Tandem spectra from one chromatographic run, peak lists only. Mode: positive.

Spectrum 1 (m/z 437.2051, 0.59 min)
- over 50%: 156.077	110.071
- 15 to 50%: 86.097
- up to 15%: 419.200	391.209	322.188	304.177	253.130	235.120	203.103	136.076	95.060

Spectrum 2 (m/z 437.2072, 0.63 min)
- over 50%: 437.212	156.077	110.071
- 15 to 50%: 86.097
- up to 15%: 419.203	391.210	322.188	304.176	253.129	235.119	203.103	136.076	95.061

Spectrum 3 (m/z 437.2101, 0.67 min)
- over 50%: 437.214	156.077	110.071
- 15 to 50%: 86.097
- up to 15%: 419.204	391.209	322.188	304.177	269.161	235.120	203.103

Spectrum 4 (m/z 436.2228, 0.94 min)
- over 50%: 436.219	110.071
- 15 to 50%: 408.236	391.196	323.146	308.158	305.135	288.109	266.125	249.099	155.093
- up to 15%: 419.192	299.172	287.125	248.114	211.106	186.088	86.097

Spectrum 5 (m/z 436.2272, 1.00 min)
- over 50%: 110.071
- 15 to 50%: 436.221	408.236	323.146	305.135	288.109	266.125	249.098	155.093
- up to 15%: 391.197	308.158	299.171	287.125	260.114	248.115	221.104	186.088	86.097

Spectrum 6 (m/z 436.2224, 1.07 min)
- over 50%: 436.219	110.071
- 15 to 50%: 408.236	391.196	323.146	308.158	305.135	288.109	266.125	249.098	155.093
- up to 15%: 419.192	287.125	260.114	248.115	211.106	186.088	86.097

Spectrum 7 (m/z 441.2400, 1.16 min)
- over 50%: 227.103	197.129	169.134
- 15 to 50%: 441.235	326.171	116.071
- up to 15%: 245.114	229.119	209.093	201.124	181.098	84.045

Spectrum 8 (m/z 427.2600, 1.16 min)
- over 50%: 314.171	217.119	211.145	183.150
- 15 to 50%: 427.259	126.055	98.060	86.097
- up to 15%: 296.162	195.114	110.072	84.081

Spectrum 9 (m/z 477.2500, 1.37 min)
- over 50%: 229.155
- 15 to 50%: 378.128	249.091	237.121	214.053	151.063	150.055
- up to 15%: 477.251	299.092	281.076	263.065	203.103	168.066	157.097	138.054	124.039	110.072	86.097

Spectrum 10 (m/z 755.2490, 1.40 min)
- over 50%: 413.203	365.146	296.123	167.082
- 15 to 50%: 639.261	522.182	393.140	344.183	326.173	250.119	229.118	227.102	209.056	199.108	139.087
- up to 15%: 296.091	278.112	84.044

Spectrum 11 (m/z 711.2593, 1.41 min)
- over 50%: 413.203	321.156	296.124
- 15 to 50%: 595.274	478.194	349.151	344.183	229.118	227.103	199.108	167.082	139.087
- up to 15%: 613.283	278.113	250.119	225.088	183.077	165.066

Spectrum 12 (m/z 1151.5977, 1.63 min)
- over 50%: 235.119	110.071
- 15 to 50%: 363.178	314.171	266.125	249.098	155.093
- up to 15%: 1151.599	628.299	391.173	276.110	252.147	248.114	221.103	217.120	207.124	191.082	166.062

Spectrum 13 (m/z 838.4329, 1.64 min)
- over 50%: 235.119	110.071
- 15 to 50%: 838.433	573.316	363.178	266.125	249.098	155.093
- up to 15%: 628.296	391.173	339.204	294.120	276.109	248.114	221.104	209.092	207.124	166.061

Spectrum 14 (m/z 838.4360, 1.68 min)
- over 50%: 235.119	110.071
- 15 to 50%: 838.434	363.178	266.125	249.098	155.093
- up to 15%: 810.442	628.297	573.316	391.173	294.120	276.110	252.146	248.115	221.104	207.124	166.061

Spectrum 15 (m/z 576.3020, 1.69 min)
- over 50%: 229.155
- 15 to 50%: 376.191	350.139	332.127	312.191	185.092	120.048
- up to 15%: 514.285	358.180	314.171	268.129	267.133	245.095	217.119	181.097	155.082	148.043	110.071

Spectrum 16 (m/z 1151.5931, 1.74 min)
- over 50%: 235.119
- 15 to 50%: 363.180	314.171	266.125	217.118	155.093	110.071
- up to 15%: 1151.593	843.991	805.143	596.230	404.705	345.165	276.110	249.099	248.114	235.098	177.104

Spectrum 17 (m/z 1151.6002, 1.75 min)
- over 50%: 235.120
- 15 to 50%: 314.173	266.125	110.072
- up to 15%: 1151.597	1079.135	580.419	579.811	363.179	351.990	249.099	218.979	217.119	207.125	166.062	155.093	128.983	105.994

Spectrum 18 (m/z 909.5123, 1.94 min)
- over 50%: 244.129	215.140
- 15 to 50%: 385.245	147.076
- up to 15%: 525.266	272.161	227.102	169.134	155.082	127.087	86.097

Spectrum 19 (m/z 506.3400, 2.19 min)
- over 50%: 197.129	169.134
- 15 to 50%: 310.212	310.176
- up to 15%: 506.334	478.339	407.267	407.226	393.250	294.181	282.218	213.124	211.144	195.113	183.149	126.055	98.060	86.097

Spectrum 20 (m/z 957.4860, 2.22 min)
- over 50%: 497.205	284.124	155.082
- 15 to 50%: 744.376	483.224	397.209	382.178	369.213	256.129
- up to 15%: 384.121	370.141	326.114	269.093	197.128	187.071	186.124	127.087	86.097

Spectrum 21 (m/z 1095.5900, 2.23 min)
- over 50%: 314.171
- 15 to 50%: 229.155	217.119
- up to 15%: 635.341	617.338	427.254	391.238	343.414	340.144	296.162	211.145	199.108	195.114	157.097	126.056	86.097

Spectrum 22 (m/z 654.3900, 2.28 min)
- over 50%: 427.256
- 15 to 50%: 245.113	211.145	200.140	183.150	86.097
- up to 15%: 330.203	326.208	325.188	312.191	308.196	244.129	233.150	228.135	215.140	195.113	126.055	98.060

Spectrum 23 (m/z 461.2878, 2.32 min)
- over 50%: 251.150	223.156	110.071
- 15 to 50%: 178.134
- up to 15%: 461.282	433.293	348.198	330.193	319.213	211.144	206.129	183.149	138.066	86.097

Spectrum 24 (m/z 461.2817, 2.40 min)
- over 50%: 348.190	251.153	223.156	110.071
- 15 to 50%: 178.134
- up to 15%: 433.293	319.213	235.106	234.124	233.125	211.145	206.129	183.149	166.061	138.066	138.053	86.097

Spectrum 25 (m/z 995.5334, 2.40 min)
- over 50%: 684.348	474.210	363.178	346.152	312.191	215.139	191.082	110.071
- 15 to 50%: 995.541	656.352	446.216	266.124	249.099	181.098	155.093
- up to 15%: 571.264	302.162	209.092

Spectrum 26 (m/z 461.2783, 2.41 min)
- over 50%: 461.275	110.071
- 15 to 50%: 348.190	251.153	223.156	178.134
- up to 15%: 433.293	330.193	319.214	235.106	233.125	211.145	206.129	183.150	138.067	138.053	86.097

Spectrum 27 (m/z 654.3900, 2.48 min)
- over 50%: 427.256
- 15 to 50%: 326.208	229.155	211.144	183.149	86.097
- up to 15%: 330.202	325.187	312.191	308.196	233.150	228.134	216.098	200.140	195.113	126.055	98.060

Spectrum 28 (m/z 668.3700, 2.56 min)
- over 50%: 229.155	212.103
- 15 to 50%: 440.252
- up to 15%: 343.199	326.208	309.146	264.135	245.114	244.130	201.124	195.076	184.108	183.149	167.082	86.096

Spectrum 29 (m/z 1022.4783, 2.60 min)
- over 50%: 284.124
- 15 to 50%: 468.286	397.208	383.193	369.216	197.128	169.134	155.082	86.097
- up to 15%: 1022.474	769.136	496.273	355.199	312.156	256.129	254.150	213.160	201.124

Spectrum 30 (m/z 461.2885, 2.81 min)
- over 50%: 251.150	223.156	110.071
- 15 to 50%: 178.134
- up to 15%: 461.287	433.293	348.203	330.192	319.213	211.144	206.129	183.149	138.066	86.097

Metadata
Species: Bacillus subtilis
MS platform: Q Exactive
Medium: LB
Title: Bacilus subtilis fungus interaction II
